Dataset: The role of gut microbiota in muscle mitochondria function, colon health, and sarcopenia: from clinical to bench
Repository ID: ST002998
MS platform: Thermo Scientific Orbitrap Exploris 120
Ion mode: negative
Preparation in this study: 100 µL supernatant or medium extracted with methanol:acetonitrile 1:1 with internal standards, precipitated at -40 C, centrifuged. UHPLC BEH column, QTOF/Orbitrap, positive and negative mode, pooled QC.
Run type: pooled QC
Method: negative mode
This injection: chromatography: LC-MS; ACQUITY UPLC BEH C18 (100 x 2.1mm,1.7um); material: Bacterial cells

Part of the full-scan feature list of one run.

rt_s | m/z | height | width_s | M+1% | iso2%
157 | 72.0 | 2.3e6 | 3 | - | -
157 | 192.1 | 2.2e6 | 3 | - | -
157 | 351.1 | 2.0e6 | 3 | - | -
157 | 174.1 | 1.9e6 | 5 | - | -
157 | 455.2 | 1.4e6 | 3 | - | -
157 | 103.0 | 1.2e6 | 4 | - | -
157 | 545.3 | 1.1e6 | 4 | 27 | -
157 | 246.1 | 8.2e5 | 4 | - | -
157 | 740.4 | 8.2e5 | 3 | - | -
157 | 85.0 | 7.7e5 | 9 | - | -
157 | 257.1 | 7.3e5 | 4 | - | -
157 | 244.1 | 6.4e5 | 4 | - | -
157 | 385.2 | 6.1e5 | 3 | - | -
157 | 172.0 | 6.1e5 | 6 | - | -
157 | 206.1 | 6.0e5 | 3 | - | -
157 | 556.3 | 4.9e5 | 3 | 39 | -
157 | 409.2 | 4.6e5 | 9 | - | -
157 | 594.3 | 3.6e5 | 3 | - | -
157 | 195.1 | 3.6e5 | 3 | - | -
157 | 99.0 | 3.5e5 | 10 | - | -
157 | 558.3 | 3.2e5 | 3 | - | -
157 | 248.1 | 3.2e5 | 6 | - | -
157 | 671.3 | 3.2e5 | 4 | - | -
157 | 153.1 | 2.7e5 | 4 | - | -
157 | 502.2 | 2.2e5 | 3 | - | -
157 | 542.3 | 2.1e5 | 5 | - | -
158 | 469.3 | 2.2e6 | 3 | 22 | -
158 | 452.2 | 1.5e6 | 4 | - | -
158 | 462.2 | 1.3e6 | 7 | - | -
158 | 262.1 | 1.0e6 | 5 | - | -
158 | 110.0 | 7.7e5 | 4 | - | -
158 | 509.2 | 6.5e5 | 4 | - | -
158 | 583.2 | 5.5e5 | 4 | - | -
158 | 309.2 | 5.1e5 | 8 | - | -
158 | 390.1 | 4.7e5 | 7 | - | -
158 | 371.2 | 4.6e5 | 7 | - | -
158 | 527.3 | 4.3e5 | 3 | - | -
158 | 243.1 | 4.2e5 | 6 | - | -
158 | 285.1 | 3.8e5 | 3 | - | -
158 | 125.0 | 3.6e5 | 5 | - | -
158 | 317.1 | 3.4e5 | 5 | - | -
158 | 488.3 | 2.4e6 | 3 | - | -
158 | 235.1 | 1.8e6 | 5 | - | -
158 | 290.1 | 1.5e6 | 3 | - | -
158 | 600.3 | 1.3e6 | 5 | 44 | -
158 | 229.1 | 1.1e6 | 3 | - | -
158 | 255.1 | 1.1e6 | 7 | - | -
158 | 289.1 | 7.2e5 | 3 | - | -
158 | 314.1 | 5.8e5 | 3 | - | -
158 | 358.2 | 5.4e5 | 9 | - | -
158 | 416.2 | 2.9e5 | 3 | - | -
159 | 362.1 | 1.7e6 | 3 | - | -
159 | 350.2 | 6.2e5 | 4 | - | -
159 | 526.3 | 6.0e5 | 12 | - | -
159 | 240.1 | 5.8e5 | 4 | - | -
159 | 451.2 | 3.2e5 | 7 | - | -
159 | 370.2 | 2.7e5 | 9 | - | -
160 | 193.1 | 2.4e6 | 5 | - | -
160 | 295.1 | 2.4e6 | 3 | - | -
160 | 253.1 | 1.5e6 | 5 | - | -
160 | 486.2 | 1.3e6 | 5 | 51 | -
160 | 426.2 | 1.2e6 | 4 | - | -
160 | 375.2 | 1.2e6 | 3 | - | -
160 | 389.2 | 1.2e6 | 4 | - | -
160 | 334.1 | 6.6e5 | 5 | - | -
160 | 531.3 | 2.3e6 | 3 | - | -
160 | 158.1 | 2.3e6 | 4 | - | -
160 | 324.2 | 2.2e6 | 3 | - | -
160 | 374.1 | 2.1e6 | 3 | - | -
160 | 482.3 | 2.1e6 | 3 | - | -
160 | 405.2 | 2.0e6 | 5 | - | -
160 | 263.1 | 2.0e6 | 4 | - | -
160 | 499.2 | 1.8e6 | 3 | - | -
160 | 461.2 | 1.8e6 | 2 | - | -
160 | 637.4 | 1.7e6 | 2 | - | -
160 | 500.2 | 1.6e6 | 3 | - | -
160 | 417.2 | 1.6e6 | 7 | - | -
160 | 159.1 | 1.5e6 | 3 | - | -
160 | 437.3 | 1.4e6 | 9 | 46 | -
160 | 252.1 | 1.4e6 | 3 | - | -
160 | 413.2 | 1.1e6 | 7 | - | -
160 | 415.2 | 9.9e5 | 7 | - | -
160 | 601.4 | 9.7e5 | 4 | 40 | -
160 | 454.3 | 9.1e5 | 5 | - | -
160 | 690.4 | 8.9e5 | 3 | - | -
160 | 520.3 | 7.4e5 | 4 | - | -
160 | 439.2 | 6.9e5 | 5 | - | -
160 | 352.1 | 6.7e5 | 6 | - | -
160 | 339.2 | 6.0e5 | 3 | - | -
160 | 477.3 | 5.3e5 | 6 | - | -
160 | 458.3 | 4.9e5 | 9 | - | -
160 | 447.2 | 2.8e5 | 8 | - | -
161 | 157.1 | 1.1e6 | 4 | - | -
161 | 403.2 | 9.1e5 | 4 | 44 | -
161 | 212.1 | 7.6e5 | 5 | - | -
161 | 155.1 | 7.2e5 | 4 | - | -
161 | 169.1 | 7.0e5 | 3 | - | -
162 | 322.1 | 1.0e6 | 8 | - | -
162 | 146.0 | 8.3e5 | 6 | - | -
162 | 498.3 | 4.0e5 | 2 | - | -
